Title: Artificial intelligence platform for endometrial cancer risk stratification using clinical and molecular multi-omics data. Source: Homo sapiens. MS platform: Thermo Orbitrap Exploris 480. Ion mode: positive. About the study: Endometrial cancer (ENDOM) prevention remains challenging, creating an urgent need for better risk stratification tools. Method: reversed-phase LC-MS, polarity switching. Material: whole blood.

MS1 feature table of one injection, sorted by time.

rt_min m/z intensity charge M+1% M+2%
9.43 790.557 2.3e6 1 46 -
9.43 207.174 1.5e6 - - -
9.43 301.211 1.4e6 - - -
9.43 197.190 1.3e6 - - -
9.43 159.149 1.0e6 - - -
9.43 483.359 1.0e6 - - -
9.43 614.181 7.2e5 - - -
9.43 764.574 7.1e5 - - -
9.43 631.503 6.6e5 - - -
9.43 305.247 6.5e5 - - -
9.43 585.523 6.1e5 - - -
9.43 345.279 4.5e5 - - -
9.43 121.101 4.5e5 - - -
9.45 477.394 5.6e6 1 29 -
9.45 573.451 4.2e6 1 43 -
9.45 405.373 4.0e6 1 36 -
9.45 102.124 3.1e6 - - -
9.45 555.441 2.1e6 1 45 -
9.45 344.262 1.9e6 - - -
9.45 546.353 1.6e6 - - -
9.45 570.454 1.4e6 - - -
9.45 463.377 1.3e6 - - -
9.45 545.418 1.2e6 1 43 -
9.45 256.227 1.2e6 - - -
9.45 762.598 1.1e6 - - -
9.45 189.164 1.1e6 - - -
9.45 625.517 1.0e6 - - -
9.45 225.185 9.4e5 - - -
9.45 375.362 8.7e5 - - -
9.45 838.623 7.7e5 - - -
9.45 409.310 7.7e5 - - -
9.45 264.241 7.1e5 - - -
9.45 567.462 6.7e5 - - -
9.45 421.331 6.5e5 - - -
9.45 588.435 6.5e5 - - -
9.45 725.557 6.4e5 - - -
9.45 431.388 6.3e5 - - -
9.45 784.536 6.2e5 - - -
9.45 123.117 5.7e5 - - -
9.45 317.247 5.2e5 - - -
9.45 78.175 4.4e5 - - -
9.45 534.459 4.4e5 - - -
9.45 772.546 4.2e5 - - -
9.46 523.435 5.6e6 1 38 -
9.46 780.550 5.4e6 1 44 -
9.46 836.611 3.5e6 - - -
9.46 651.530 3.3e6 1 50 -
9.46 721.507 2.8e6 1 56 -
9.46 591.460 2.7e6 1 39 -
9.46 549.451 2.5e6 1 34 26
9.46 566.438 2.2e6 - - -
9.46 491.371 2.1e6 - - -
9.46 459.383 2.1e6 1 34 -
9.46 531.440 1.9e6 1 35 -
9.46 589.444 1.7e6 1 38 -
9.46 527.442 1.6e6 1 31 -
9.46 295.227 1.6e6 - - -
9.46 816.580 1.6e6 - - -
9.46 574.384 1.4e6 - - -
9.46 251.201 1.4e6 - - -
9.46 441.373 1.4e6 - - -
9.46 541.386 1.2e6 - - -
9.46 515.371 1.1e6 - - -
9.46 487.414 1.1e6 1 41 -
9.46 521.343 1.1e6 - - -
9.46 393.240 1.0e6 - - -
9.46 832.580 9.4e5 - - -
9.46 221.154 7.7e5 - - -
9.46 161.132 7.1e5 - - -
9.46 179.143 6.7e5 - - -
9.46 414.431 6.6e5 - - -
9.46 133.101 6.5e5 - - -
9.46 119.085 6.3e5 - - -
9.46 467.371 5.9e5 - - -
9.46 265.216 5.7e5 - - -
9.46 838.558 5.7e5 - - -
9.46 135.117 5.4e5 - - -
9.46 595.433 5.0e5 - - -
9.46 163.148 4.8e5 - - -
9.46 419.388 4.5e5 - - -
9.46 195.138 4.4e5 - - -
9.46 550.628 4.2e5 - - -
9.47 519.404 5.2e6 - - -
9.47 391.284 4.9e6 1 31 -
9.47 413.266 3.4e6 - - -
9.47 327.227 2.7e6 1 25 -
9.47 517.387 2.5e6 1 51 -
9.47 726.542 2.4e6 1 45 -
9.47 787.597 2.0e6 - - -
9.47 411.274 1.9e6 - - -
9.47 798.564 1.6e6 1 51 -
9.47 814.558 1.6e6 - - -
9.47 746.605 1.6e6 - - -
9.47 568.426 1.5e6 - - -
9.47 389.341 1.4e6 - - -
9.47 347.294 1.3e6 - - -
9.47 543.402 1.2e6 1 44 -
9.47 489.355 1.1e6 - - -
9.47 772.622 1.0e6 1 48 -
9.47 343.201 8.7e5 - - -
